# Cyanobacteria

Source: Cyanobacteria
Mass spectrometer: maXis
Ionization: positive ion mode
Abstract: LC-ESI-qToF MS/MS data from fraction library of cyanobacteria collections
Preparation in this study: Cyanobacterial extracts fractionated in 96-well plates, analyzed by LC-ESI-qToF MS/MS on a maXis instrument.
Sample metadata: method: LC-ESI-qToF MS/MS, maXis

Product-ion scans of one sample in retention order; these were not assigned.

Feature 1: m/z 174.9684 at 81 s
116.005 100
107.000 80
97.995 77
146.007 65
137.002 56
156.963 31
137.998 20
174.971 17
117.002 15
147.007 14
125.010 10
134.979 10
90.985 10
107.996 10
124.977 8
157.964 7
82.924 7
87.043 7

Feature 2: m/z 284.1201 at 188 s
205.131 100
183.138 23
206.132 20
226.925 15
268.054 10
162.133 9
208.116 9
135.074 9
225.162 9
282.114 9
198.934 8
212.077 8
222.141 8
282.193 8
173.146 8
111.044 8
209.117 8
214.950 8

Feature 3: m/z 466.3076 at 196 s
412.284 100
430.295 49
413.288 39
337.252 25
448.307 13
431.299 13
449.307 11
338.256 9
209.135 9
414.291 8
211.152 8
227.141 8
319.241 8
295.207 7
157.101 7
229.161 7
199.149 7
159.116 6

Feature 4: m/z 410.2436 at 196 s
234.183 100
199.059 60
284.126 57
181.045 54
364.161 47
232.095 43
146.108 42
253.012 40
185.108 38
247.064 38
337.258 36
349.023 36
291.989 35
338.250 35
234.113 35
392.225 35
185.143 34
253.199 34

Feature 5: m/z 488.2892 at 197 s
413.268 100
470.285 97
471.286 50
161.055 43
346.146 43
331.192 32
415.274 32
306.120 31
237.147 30
98.022 29
279.108 29
402.193 29
473.054 29
269.114 28
290.067 28
451.509 28
291.153 28
485.779 27

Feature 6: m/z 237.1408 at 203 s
235.129 100
162.093 55
219.138 55
159.041 48
136.922 45
163.017 45
161.098 44
190.079 39
216.980 38
201.124 37
175.965 36
195.107 36
196.977 35
119.082 34
199.002 34
209.062 34
157.102 33
179.110 33

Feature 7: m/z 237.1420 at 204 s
237.144 100
235.130 43
162.086 12
217.153 10
143.090 10
195.933 9
162.060 9
209.134 8
153.972 8
174.955 8
181.154 8
105.068 8
162.145 8
194.060 8
167.041 8
203.107 8
215.056 8
93.069 7

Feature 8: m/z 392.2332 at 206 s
107.090 100
390.262 100
313.197 75
347.096 67
234.184 64
352.183 64
161.063 61
168.097 61
375.174 61
345.692 59
164.977 58
194.071 56
244.166 56
308.151 56
345.096 56
371.214 56
98.062 55
303.071 54

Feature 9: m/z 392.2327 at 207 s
182.080 100
234.181 75
367.225 46
202.872 41
238.879 40
333.148 40
235.102 39
217.095 38
390.238 38
116.968 37
118.961 37
252.202 36
159.008 34
335.123 34
300.178 31
316.172 30
334.104 30
329.178 30

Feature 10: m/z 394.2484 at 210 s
392.240 100
234.182 23
281.157 10
338.275 10
114.091 10
250.178 10
340.666 9
391.182 9
392.442 9
165.017 9
183.067 9
184.074 9
170.124 9
293.187 9
340.141 9
157.097 8
189.049 8
235.114 8

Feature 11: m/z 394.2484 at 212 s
392.241 100
252.198 11
234.180 10
183.062 10
212.201 9
181.054 8
337.028 8
235.188 8
194.895 7
250.183 7
101.006 6
135.084 6
331.182 6
160.997 6
182.076 6
388.145 6
149.018 6
283.214 6

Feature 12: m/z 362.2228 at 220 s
362.228 100
360.252 32
213.204 27
212.201 22
214.206 19
208.987 11
217.112 11
269.095 10
300.129 9
143.139 9
193.126 9
151.078 8
303.074 8
109.099 8
201.196 8
223.181 8
156.143 7
199.150 7
